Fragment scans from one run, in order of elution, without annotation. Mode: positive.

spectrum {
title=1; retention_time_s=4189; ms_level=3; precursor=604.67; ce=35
248.239: 0.210 / 265.167: 1.000 / 339.373: 0.351 /
340.610: 0.110 / 465.999: 0.091 / 548.507: 0.224 /
568.858: 0.181
}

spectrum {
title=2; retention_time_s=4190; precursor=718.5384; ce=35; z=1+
577.519: 1.000
}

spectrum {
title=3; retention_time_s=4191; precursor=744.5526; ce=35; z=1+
603.554: 1.000
}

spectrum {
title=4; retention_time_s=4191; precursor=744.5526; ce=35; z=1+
589.144: 0.038 / 603.524: 0.143 / 604.555: 1.000
}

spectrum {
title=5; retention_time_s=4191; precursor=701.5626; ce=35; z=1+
266.141: 0.073 / 337.186: 0.091 / 364.337: 1.000 /
365.373: 0.301 / 388.378: 0.034 / 512.993: 0.042 /
613.600: 0.085 / 672.078: 0.038 / 682.841: 0.084 /
683.834: 0.104
}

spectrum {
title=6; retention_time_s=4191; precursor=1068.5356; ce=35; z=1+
357.293: 0.589 / 538.767: 0.521 / 911.242: 1.000
}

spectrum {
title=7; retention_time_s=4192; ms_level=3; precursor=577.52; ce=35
219.042: 0.077 / 239.157: 0.323 / 247.283: 0.119 /
257.565: 0.090 / 265.305: 1.000 / 297.654: 0.073 /
321.547: 0.051 / 503.653: 0.184 / 522.624: 0.064 /
569.465: 0.106
}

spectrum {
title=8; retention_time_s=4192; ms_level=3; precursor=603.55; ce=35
181.336: 0.052 / 209.088: 0.125 / 247.314: 1.000 /
265.356: 0.871 / 321.239: 0.779 / 323.389: 0.446 /
369.545: 0.115 / 397.998: 0.037 / 406.171: 0.106 /
493.928: 0.318 / 547.665: 0.052
}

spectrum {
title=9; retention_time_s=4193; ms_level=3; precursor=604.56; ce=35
247.466: 0.216 / 248.519: 0.740 / 264.432: 0.330 /
265.318: 1.000 / 266.288: 0.304
}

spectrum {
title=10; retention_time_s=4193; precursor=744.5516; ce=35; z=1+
603.609: 1.000
}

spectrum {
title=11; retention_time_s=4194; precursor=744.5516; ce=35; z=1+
603.550: 0.116 / 604.608: 1.000
}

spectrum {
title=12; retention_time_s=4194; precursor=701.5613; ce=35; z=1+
337.352: 0.184 / 364.284: 1.000 / 365.321: 0.260 /
417.410: 0.047 / 635.663: 0.060 / 655.072: 0.035 /
666.462: 0.047 / 683.456: 0.416 / 684.350: 0.031
}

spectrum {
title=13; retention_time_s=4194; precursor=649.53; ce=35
184.033: 1.000 / 233.215: 0.077 / 450.461: 0.072 /
505.947: 0.091 / 526.651: 0.287 / 556.794: 0.248 /
589.665: 0.067 / 596.021: 0.075 / 607.910: 0.115 /
613.051: 0.349 / 631.263: 0.211
}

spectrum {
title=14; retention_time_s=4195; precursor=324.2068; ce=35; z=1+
268.141: 1.000
}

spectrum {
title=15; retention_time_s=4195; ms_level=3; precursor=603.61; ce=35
173.311: 0.119 / 247.234: 0.168 / 265.458: 1.000 /
321.370: 0.359 / 339.277: 0.350 / 501.664: 0.058 /
511.548: 0.058 / 517.916: 0.064 / 529.604: 0.074 /
552.904: 0.107
}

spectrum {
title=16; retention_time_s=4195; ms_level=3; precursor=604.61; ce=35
177.167: 0.142 / 208.934: 0.910 / 248.607: 0.576 /
265.570: 1.000 / 266.267: 0.578 / 323.011: 0.191 /
340.043: 0.221 / 340.713: 0.140 / 530.671: 0.264 /
541.747: 0.343
}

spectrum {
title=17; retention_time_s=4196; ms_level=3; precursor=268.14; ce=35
212.042: 1.000 / 252.180: 0.085
}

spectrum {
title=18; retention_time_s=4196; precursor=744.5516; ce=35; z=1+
603.607: 1.000
}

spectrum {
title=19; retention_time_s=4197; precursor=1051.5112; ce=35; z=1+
425.522: 0.103 / 429.459: 0.038 / 473.351: 0.097 /
491.395: 0.283 / 534.513: 0.064 / 562.554: 0.083 /
570.473: 0.058 / 638.451: 0.039 / 717.848: 0.111 /
735.471: 1.000 / 740.614: 0.073 / 806.586: 0.377 /
869.550: 0.146 / 887.397: 0.542 / 962.272: 0.094 /
1014.394: 0.081
}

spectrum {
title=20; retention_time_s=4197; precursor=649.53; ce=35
184.082: 1.000 / 249.270: 0.100 / 352.020: 0.050 /
379.683: 0.031 / 490.180: 0.035 / 494.471: 0.091 /
506.365: 0.039 / 533.200: 0.035 / 553.496: 0.082 /
560.492: 0.046 / 561.704: 0.041 / 571.325: 0.066 /
574.752: 0.176 / 603.354: 0.045 / 612.988: 0.115 /
613.668: 0.085 / 627.176: 0.206 / 631.564: 0.147
}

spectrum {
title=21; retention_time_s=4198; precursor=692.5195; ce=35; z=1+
551.575: 1.000 / 651.121: 0.125 / 674.176: 0.085
}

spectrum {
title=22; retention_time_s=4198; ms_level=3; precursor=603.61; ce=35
247.323: 0.361 / 265.303: 1.000 / 321.190: 0.095 /
529.449: 0.096 / 567.263: 0.083
}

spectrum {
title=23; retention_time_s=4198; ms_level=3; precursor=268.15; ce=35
212.065: 1.000 / 252.195: 0.071
}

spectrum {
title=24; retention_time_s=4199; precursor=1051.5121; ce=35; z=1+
548.995: 0.195 / 735.537: 0.375 / 904.427: 0.286 /
981.302: 0.557 / 1026.911: 1.000
}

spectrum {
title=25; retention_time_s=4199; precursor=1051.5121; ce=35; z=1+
471.486: 0.083 / 491.292: 0.045 / 570.403: 0.268 /
618.397: 0.054 / 638.609: 0.069 / 643.370: 0.043 /
699.574: 0.087 / 734.922: 0.103 / 735.547: 1.000 /
770.338: 0.043 / 788.670: 0.110 / 805.924: 0.118 /
806.553: 0.488 / 816.265: 0.037 / 859.504: 0.052 /
887.391: 0.660 / 1007.392: 0.102 / 1035.804: 0.043
}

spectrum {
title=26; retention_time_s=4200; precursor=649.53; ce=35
184.031: 1.000 / 269.282: 0.062 / 281.194: 0.063 /
335.680: 0.117 / 466.528: 0.053 / 487.946: 0.095 /
553.673: 0.042 / 562.428: 0.050 / 577.208: 0.127 /
589.051: 0.032 / 602.740: 0.075 / 603.342: 0.040 /
613.327: 0.125 / 617.689: 0.045 / 631.591: 0.323
}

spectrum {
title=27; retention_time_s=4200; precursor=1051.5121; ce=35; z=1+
486.528: 0.145 / 491.347: 0.299 / 492.445: 0.062 /
570.332: 0.368 / 571.462: 0.112 / 735.330: 0.936 /
736.431: 1.000 / 788.513: 0.068 / 789.322: 0.166 /
806.413: 0.282 / 807.474: 0.096 / 869.480: 0.069 /
882.570: 0.074 / 886.730: 0.109 / 887.541: 0.621 /
888.399: 0.280 / 939.706: 0.064 / 1035.901: 0.085
}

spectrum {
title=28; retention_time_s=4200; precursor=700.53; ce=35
266.329: 0.103 / 337.392: 0.235 / 364.338: 1.000 /
559.593: 0.039 / 682.567: 0.130
}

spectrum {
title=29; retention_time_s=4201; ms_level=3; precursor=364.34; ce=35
240.110: 0.036 / 266.411: 1.000
}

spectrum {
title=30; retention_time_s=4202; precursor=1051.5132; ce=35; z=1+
735.542: 0.539 / 772.943: 0.196 / 816.659: 0.096 /
817.677: 0.074 / 858.303: 0.231 / 886.330: 0.066 /
898.522: 0.210 / 948.188: 0.155 / 950.585: 0.231 /
987.471: 0.227 / 1014.394: 1.000 / 1042.985: 0.104
}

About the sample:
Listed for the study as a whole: food metagenome, blank sample
Instrument: LTQ-FT (Thermo Fisher Scientific)
Run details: food: Cheeses (processed); organism: food metagenome
Study: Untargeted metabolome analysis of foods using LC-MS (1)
